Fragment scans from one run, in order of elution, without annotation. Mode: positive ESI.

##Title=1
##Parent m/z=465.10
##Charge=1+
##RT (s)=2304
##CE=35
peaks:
    302.96;999
    304.00;41
    319.00;12
END

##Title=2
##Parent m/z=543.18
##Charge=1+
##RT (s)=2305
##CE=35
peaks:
    308.95;999
    363.14;390
    364.21;337
    461.17;625
    461.45;363
    462.11;457
    492.18;440
    493.30;326
    498.05;475
    498.86;608
    499.10;988
    510.61;381
    524.19;549
    524.82;352
    525.09;619
    525.38;411
    526.10;446
    526.36;353
END

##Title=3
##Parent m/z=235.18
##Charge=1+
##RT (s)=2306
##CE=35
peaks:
    85.95;999
    86.93;49
    216.08;13
END

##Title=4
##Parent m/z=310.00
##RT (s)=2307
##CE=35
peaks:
    174.90;53
    176.89;126
    201.90;138
    202.86;53
    203.91;270
    207.96;76
    208.92;90
    210.00;57
    244.00;300
    245.00;146
    245.99;649
    246.96;167
    266.85;62
    267.87;712
    268.86;79
    280.94;153
    281.91;999
    282.87;129
END

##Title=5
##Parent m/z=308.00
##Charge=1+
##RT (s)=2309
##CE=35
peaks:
    174.92;102
    176.96;66
    179.99;56
    201.90;336
    202.87;30
    207.77;53
    207.99;74
    209.01;136
    215.91;37
    237.88;51
    239.95;31
    243.91;923
    244.94;212
    245.95;33
    265.81;770
    266.82;62
    279.92;999
    280.91;103
END

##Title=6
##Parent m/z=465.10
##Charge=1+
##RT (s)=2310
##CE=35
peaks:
    303.00;999
    303.92;42
    332.99;227
END

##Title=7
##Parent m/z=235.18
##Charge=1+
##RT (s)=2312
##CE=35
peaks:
    85.95;999
    86.95;47
END

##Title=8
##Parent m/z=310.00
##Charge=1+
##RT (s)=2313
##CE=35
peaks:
    176.95;165
    201.83;107
    202.97;45
    203.88;225
    207.99;61
    209.00;52
    209.99;41
    243.94;272
    244.97;229
    245.92;645
    246.91;142
    265.91;49
    266.90;80
    267.82;592
    268.87;63
    280.93;140
    281.92;999
    282.87;103
END

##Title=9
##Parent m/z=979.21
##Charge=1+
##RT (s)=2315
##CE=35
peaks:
    501.00;999
    502.02;36
END

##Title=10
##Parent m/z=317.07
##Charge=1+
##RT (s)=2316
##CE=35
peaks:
    301.96;999
    302.92;169
    303.91;19
END

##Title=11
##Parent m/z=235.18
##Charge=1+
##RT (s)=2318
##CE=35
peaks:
    85.99;999
    86.96;61
    194.92;15
END

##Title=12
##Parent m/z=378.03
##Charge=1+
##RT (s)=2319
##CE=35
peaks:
    307.90;45
    308.87;136
    309.86;999
    310.86;107
END

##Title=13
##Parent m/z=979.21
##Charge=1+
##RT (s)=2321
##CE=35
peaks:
    501.05;999
    502.05;34
    737.59;13
    737.85;13
    738.37;11
    816.86;14
END

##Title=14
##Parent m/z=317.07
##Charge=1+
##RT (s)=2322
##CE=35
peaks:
    301.99;999
    302.92;157
    303.95;20
END

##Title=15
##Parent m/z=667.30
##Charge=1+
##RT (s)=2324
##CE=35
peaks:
    336.99;59
    452.15;158
    453.14;71
    478.00;103
    479.01;42
    495.80;81
    496.03;84
    510.10;854
    511.07;220
    599.06;46
    599.26;43
    607.14;54
    617.08;88
    631.03;68
    632.04;34
    635.14;999
    636.12;304
    649.19;45
END

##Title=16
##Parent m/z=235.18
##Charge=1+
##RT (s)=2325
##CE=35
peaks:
    85.95;999
    86.91;47
END

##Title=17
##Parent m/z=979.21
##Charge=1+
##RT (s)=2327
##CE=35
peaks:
    501.05;999
    502.00;58
END

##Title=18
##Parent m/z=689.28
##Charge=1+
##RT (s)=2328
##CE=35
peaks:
    345.03;18
    474.00;21
    474.24;25
    532.01;18
    613.21;40
    657.14;999
    658.13;371
    659.17;37
END

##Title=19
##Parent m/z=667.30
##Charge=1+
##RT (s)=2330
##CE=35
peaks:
    337.09;44
    337.26;40
    452.15;143
    453.22;34
    477.96;124
    479.05;34
    495.99;118
    510.00;834
    511.04;205
    599.11;41
    607.10;51
    617.11;85
    618.10;43
    630.74;37
    631.05;63
    635.15;999
    636.14;366
    649.10;49
END

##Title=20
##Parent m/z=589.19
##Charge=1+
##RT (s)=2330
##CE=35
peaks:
    229.00;67
    291.09;52
    311.08;429
    323.09;439
    325.05;67
    335.08;97
    347.04;88
    353.05;52
    364.95;60
    377.13;68
    400.97;82
    401.21;77
    505.03;108
    523.02;299
    541.00;220
    559.00;999
    559.87;98
    560.16;99
END

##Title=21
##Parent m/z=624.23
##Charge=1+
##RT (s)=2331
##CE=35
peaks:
    311.02;166
    323.05;124
    325.05;55
    335.05;37
    341.01;34
    401.05;33
    419.04;27
    504.92;25
    506.59;34
    522.97;123
    523.94;26
    541.01;202
    541.96;53
    559.00;996
    560.02;164
    588.76;999
    589.02;984
    589.87;172
END

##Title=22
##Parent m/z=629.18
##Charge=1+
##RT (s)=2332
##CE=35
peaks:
    362.92;24
    381.07;15
    524.99;47
    525.30;20
    543.14;145
    544.20;56
    545.19;18
    567.14;149
    568.22;62
    581.03;75
    582.03;37
    585.14;999
    586.10;314
    587.13;76
    593.02;18
    599.03;38
    611.05;660
    612.00;172
END

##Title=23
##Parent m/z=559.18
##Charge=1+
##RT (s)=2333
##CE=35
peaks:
    279.06;173
    311.09;999
    321.06;173
    323.04;322
    333.10;189
    335.09;369
    346.97;164
    353.06;312
    377.03;222
    401.05;423
    419.04;362
    505.01;327
    515.07;166
    523.03;899
    524.04;168
    529.01;199
    541.09;915
    542.00;259
END

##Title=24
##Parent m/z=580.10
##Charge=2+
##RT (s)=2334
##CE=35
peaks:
    367.27;42
    432.64;52
    433.04;208
    433.94;42
    434.19;45
    439.90;999
    440.35;681
    441.33;66
    441.78;50
    598.86;441
    599.67;99
    599.91;116
    732.51;365
    733.58;149
    878.63;299
    879.27;48
    879.53;117
    879.76;129
END

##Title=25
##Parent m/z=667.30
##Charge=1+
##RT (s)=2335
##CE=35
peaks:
    337.05;35
    401.07;28
    452.18;141
    453.12;40
    478.07;81
    495.99;81
    510.09;707
    511.08;202
    599.01;34
    599.31;34
    607.12;51
    616.91;40
    617.18;67
    631.09;56
    635.18;999
    636.15;320
    649.01;46
    649.98;27
END

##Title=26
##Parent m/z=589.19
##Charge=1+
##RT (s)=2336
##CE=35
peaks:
    229.04;53
    291.13;46
    311.09;386
    323.08;391
    325.09;64
    335.10;106
    347.02;101
    364.96;48
    365.18;38
    377.08;54
    401.08;96
    418.92;57
    419.13;65
    505.09;112
    523.05;246
    540.94;262
    559.04;999
    559.95;52
END

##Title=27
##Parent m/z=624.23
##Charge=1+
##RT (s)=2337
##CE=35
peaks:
    311.09;157
    312.09;27
    323.06;82
    325.01;50
    335.13;28
    376.98;32
    401.10;29
    487.03;26
    505.10;32
    506.77;35
    523.08;204
    524.02;30
    541.01;224
    542.12;56
    558.97;926
    560.01;162
    588.82;999
    589.87;189
END

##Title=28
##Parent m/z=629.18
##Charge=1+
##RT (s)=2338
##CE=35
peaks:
    525.06;35
    526.19;17
    543.13;149
    544.06;53
    554.94;25
    567.15;121
    568.02;43
    568.21;51
    581.07;94
    582.10;32
    585.09;999
    586.15;261
    586.89;24
    587.22;40
    599.03;52
    599.26;43
    611.05;762
    612.09;199
END

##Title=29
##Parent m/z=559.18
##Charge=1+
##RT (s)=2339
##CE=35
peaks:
    279.02;123
    311.01;999
    321.04;123
    323.05;362
    335.09;285
    347.04;119
    353.06;286
    376.96;188
    401.10;342
    402.18;124
    418.96;353
    420.11;126
    505.05;265
    515.20;169
    523.04;832
    524.02;203
    541.01;992
    542.01;162
END

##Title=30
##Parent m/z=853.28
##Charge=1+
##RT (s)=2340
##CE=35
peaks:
    287.01;999
    432.92;813
    494.92;14
    513.12;17
    554.04;16
    554.99;114
    555.86;18
    556.07;19
    570.88;15
    571.79;31
    572.09;41
    573.01;287
    574.05;47
    594.88;24
    706.81;28
    707.03;33
    806.83;16
    807.12;18
END

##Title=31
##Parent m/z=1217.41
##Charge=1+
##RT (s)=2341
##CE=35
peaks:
    411.16;205
    429.06;145
    432.72;70
    433.04;132
    446.96;86
    569.15;92
    586.65;65
    586.82;77
    587.10;128
    591.10;81
    594.82;66
    604.99;337
    609.22;999
    610.20;209
    611.16;102
    767.10;343
    767.34;290
    784.80;71
END

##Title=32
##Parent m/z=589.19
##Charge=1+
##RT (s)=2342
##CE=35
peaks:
    229.04;55
    291.04;59
    311.01;358
    323.05;390
    325.10;62
    334.92;65
    335.12;63
    347.10;68
    377.00;49
    401.07;80
    418.96;44
    419.18;48
    505.02;102
    522.97;249
    541.01;295
    559.00;999
    559.88;89
    560.13;94
END

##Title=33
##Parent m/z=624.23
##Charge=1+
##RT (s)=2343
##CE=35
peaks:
    311.02;139
    312.09;28
    323.05;64
    325.08;42
    335.05;34
    340.91;36
    353.09;28
    463.08;30
    504.98;41
    506.72;41
    523.01;187
    540.92;217
    541.96;30
    558.97;877
    560.01;180
    587.78;30
    588.87;999
    589.83;193
END

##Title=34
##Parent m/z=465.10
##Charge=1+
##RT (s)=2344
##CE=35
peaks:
    303.01;63
    332.99;999
    334.01;78
END

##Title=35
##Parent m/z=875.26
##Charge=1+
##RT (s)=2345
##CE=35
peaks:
    443.11;228
    444.12;56
    729.13;999
    730.12;304
    731.10;75
END

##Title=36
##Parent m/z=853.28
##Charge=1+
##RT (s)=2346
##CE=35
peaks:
    258.02;13
    287.02;999
    432.97;945
    572.99;28
    594.49;20
    594.80;15
    688.99;10
    706.92;23
    707.22;27
    834.72;15
    834.99;11
END

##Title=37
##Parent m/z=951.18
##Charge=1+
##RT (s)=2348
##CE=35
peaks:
    354.99;19
    487.03;999
    488.00;92
    716.89;12
END

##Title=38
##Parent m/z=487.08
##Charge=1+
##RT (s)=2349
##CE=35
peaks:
    146.92;20
    154.94;52
    325.06;14
    332.91;20
    354.97;999
    355.98;137
    357.08;16
    366.91;17
    376.00;58
    400.71;14
    419.94;38
    420.45;15
    469.08;13
    471.71;18
    472.03;22
    472.25;19
    473.07;17
    484.85;14
END

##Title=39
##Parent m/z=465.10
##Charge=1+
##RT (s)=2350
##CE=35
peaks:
    332.92;999
    334.00;68
END

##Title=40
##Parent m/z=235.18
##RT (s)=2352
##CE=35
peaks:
    85.91;999
    86.92;45
    194.84;15
END

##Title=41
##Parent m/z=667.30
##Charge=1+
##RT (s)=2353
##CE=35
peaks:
    452.05;99
    452.98;27
    453.23;40
    477.97;18
    478.22;22
    495.94;45
    510.13;109
    510.99;22
    511.20;21
    575.26;16
    590.86;23
    591.23;28
    606.97;15
    617.13;61
    618.13;20
    631.03;16
    635.16;999
    636.14;372
END

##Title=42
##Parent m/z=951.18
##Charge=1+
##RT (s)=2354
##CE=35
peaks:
    355.00;23
    487.04;999
    488.05;116
    716.90;14
END

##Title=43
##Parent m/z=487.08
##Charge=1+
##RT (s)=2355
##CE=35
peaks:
    154.87;57
    155.17;14
    323.16;25
    345.88;24
    353.95;17
    354.94;999
    355.96;99
    356.86;13
    395.49;15
    396.73;10
    419.48;16
    443.74;15
    444.96;11
    457.23;12
    470.19;18
    471.90;26
END

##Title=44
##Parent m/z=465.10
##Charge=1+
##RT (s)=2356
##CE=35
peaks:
    333.00;999
    334.01;76
END

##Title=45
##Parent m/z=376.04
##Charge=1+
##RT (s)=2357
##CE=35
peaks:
    307.91;999
    308.87;98
    333.78;17
    334.75;63
END

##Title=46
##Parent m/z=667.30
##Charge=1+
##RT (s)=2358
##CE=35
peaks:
    337.04;15
    452.14;159
    453.14;44
    477.92;27
    478.21;25
    495.59;15
    495.90;46
    497.11;14
    510.00;127
    511.00;34
    591.18;33
    592.05;23
    599.36;15
    617.16;53
    618.08;26
    630.96;17
    635.05;999
    636.09;358
END

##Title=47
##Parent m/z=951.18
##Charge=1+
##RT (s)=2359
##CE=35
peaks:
    354.93;15
    487.00;999
    488.00;127
    832.21;11
END

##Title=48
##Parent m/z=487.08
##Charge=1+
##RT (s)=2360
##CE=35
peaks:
    154.68;17
    154.93;45
    161.06;16
    249.12;30
    259.10;27
    304.96;30
    323.07;133
    324.02;82
    325.08;25
    353.79;18
    354.99;999
    355.96;155
    426.95;29
    457.19;36
    458.18;21
    460.14;21
    469.23;15
    471.98;23
END

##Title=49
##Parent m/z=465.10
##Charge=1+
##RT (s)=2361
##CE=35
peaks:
    303.01;18
    333.00;999
    334.05;92
END

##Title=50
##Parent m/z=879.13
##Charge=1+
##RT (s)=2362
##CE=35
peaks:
    318.91;13
    366.98;130
    434.91;34
    482.84;118
    597.85;10
    598.87;999
    599.88;77
    715.22;10
    738.46;12
    860.24;16
END

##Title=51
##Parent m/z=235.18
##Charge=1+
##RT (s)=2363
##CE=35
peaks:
    85.92;999
    86.92;50
END

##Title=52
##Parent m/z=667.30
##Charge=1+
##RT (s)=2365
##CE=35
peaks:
    452.17;125
    453.21;41
    478.05;26
    495.79;30
    496.05;40
    496.94;17
    503.26;18
    504.13;23
    510.07;119
    511.13;31
    550.86;15
    590.99;18
    599.07;16
    617.19;44
    618.16;21
    631.07;13
    635.14;999
    636.13;318
END

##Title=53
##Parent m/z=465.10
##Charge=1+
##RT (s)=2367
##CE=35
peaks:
    303.03;105
    332.99;999
    334.03;49
END

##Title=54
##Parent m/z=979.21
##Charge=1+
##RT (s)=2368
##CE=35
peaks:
    501.04;999
    502.09;95
    737.79;10
    837.21;11
END

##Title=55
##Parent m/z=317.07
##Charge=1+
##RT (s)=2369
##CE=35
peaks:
    301.99;999
    302.92;169
    303.93;14
    304.17;13
END

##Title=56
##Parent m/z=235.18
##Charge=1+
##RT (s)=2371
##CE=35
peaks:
    85.96;999
    86.96;68
END

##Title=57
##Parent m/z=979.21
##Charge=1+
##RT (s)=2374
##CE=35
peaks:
    501.09;999
    502.04;70
    816.64;10
END

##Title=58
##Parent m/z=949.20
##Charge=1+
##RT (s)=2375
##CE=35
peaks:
    471.03;999
    501.00;91
    625.03;11
    786.87;19
    787.91;11
END

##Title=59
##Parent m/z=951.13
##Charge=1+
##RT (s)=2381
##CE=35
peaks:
    400.94;140
    471.03;618
    472.01;217
    501.00;70
    502.85;501
    503.83;90
    625.94;243
    626.91;971
    627.95;284
    664.85;166
    665.11;150
    665.99;71
    786.74;97
    787.00;89
    787.86;173
    788.72;999
    789.65;293
    789.93;236
END

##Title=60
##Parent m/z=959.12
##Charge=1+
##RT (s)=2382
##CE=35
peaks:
    348.94;22
    408.96;74
    420.98;22
    444.91;24
    509.85;28
    510.82;215
    511.86;35
    512.11;21
    634.96;999
    635.95;220
    671.95;77
    672.89;201
    673.82;35
    674.07;25
    794.81;21
    795.78;35
    796.65;546
    797.68;173
END

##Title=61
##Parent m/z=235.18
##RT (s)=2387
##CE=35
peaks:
    85.96;999
    86.91;57
END

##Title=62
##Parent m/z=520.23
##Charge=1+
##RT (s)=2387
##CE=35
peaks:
    178.92;15
    270.08;19
    288.10;47
    288.98;12
    307.88;11
    308.08;13
    355.09;17
    373.14;999
    374.14;170
    391.06;201
    392.14;38
    445.50;12
    502.14;117
    502.73;15
    503.09;30
END

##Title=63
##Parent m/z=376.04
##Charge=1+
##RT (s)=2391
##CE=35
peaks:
    236.05;11
    307.83;999
    308.87;118
END

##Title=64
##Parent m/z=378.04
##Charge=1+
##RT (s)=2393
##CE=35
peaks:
    307.96;43
    308.97;118
    309.92;999
    310.88;107
END

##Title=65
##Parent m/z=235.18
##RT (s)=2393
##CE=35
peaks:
    85.92;999
    86.92;51
END

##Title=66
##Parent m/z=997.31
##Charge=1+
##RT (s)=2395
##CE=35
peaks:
    385.01;206
    386.00;52
    386.26;23
    403.09;289
    404.05;44
    565.05;999
    566.12;189
    798.20;18
    834.15;30
    864.29;28
    962.06;42
    962.30;38
    977.14;18
    977.91;18
    978.17;24
    979.12;27
    980.06;28
    980.27;35
END

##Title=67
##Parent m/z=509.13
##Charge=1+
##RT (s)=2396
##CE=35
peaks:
    346.97;999
    348.00;75
END

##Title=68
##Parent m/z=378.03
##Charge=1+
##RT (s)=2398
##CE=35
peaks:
    307.93;43
    308.91;139
    309.91;999
    310.87;117
END

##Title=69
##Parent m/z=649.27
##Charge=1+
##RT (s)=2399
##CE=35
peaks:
    325.12;17
    347.03;32
    364.99;43
    421.13;42
    439.05;25
    443.18;204
    444.17;47
    469.10;13
    487.15;999
    488.14;240
    488.95;23
    489.13;26
    489.37;22
    605.30;373
    606.26;145
    607.33;23
    631.19;57
    632.08;20
END

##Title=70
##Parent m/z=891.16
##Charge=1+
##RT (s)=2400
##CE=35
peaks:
    324.90;25
    457.05;999
    458.04;162
    671.50;13
    671.83;16
    672.38;11
END

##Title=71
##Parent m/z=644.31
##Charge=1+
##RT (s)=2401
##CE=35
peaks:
    285.08;152
    302.84;14
    340.92;35
    447.13;486
    464.70;291
    609.09;999
    626.10;58
    626.68;250
END

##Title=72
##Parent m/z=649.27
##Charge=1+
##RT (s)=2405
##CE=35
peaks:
    325.18;22
    347.08;26
    365.08;37
    421.13;27
    422.13;16
    439.13;20
    443.18;188
    444.14;44
    469.11;11
    487.14;999
    488.15;213
    489.22;27
    605.28;388
    606.26;96
    607.27;20
    630.77;10
    631.18;69
    632.15;25
END

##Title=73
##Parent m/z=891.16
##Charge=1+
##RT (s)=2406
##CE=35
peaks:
    325.01;26
    457.05;999
    458.01;171
    671.81;16
    672.39;11
END

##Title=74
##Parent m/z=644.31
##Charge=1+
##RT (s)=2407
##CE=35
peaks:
    285.13;167
    302.90;14
    333.01;33
    334.13;18
    340.95;101
    341.97;15
    358.60;19
    447.13;400
    464.73;270
    526.94;14
    556.13;15
    557.27;12
    562.77;12
    599.11;23
    599.31;24
    609.13;999
    617.31;13
    626.72;270
END

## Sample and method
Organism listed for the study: Lotus japonicus
MS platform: LTQ-FT (Thermo Fisher Scientific)
Sample: ecotype: MG-20; organism: Lotus japonicus; tissue: stem
Title: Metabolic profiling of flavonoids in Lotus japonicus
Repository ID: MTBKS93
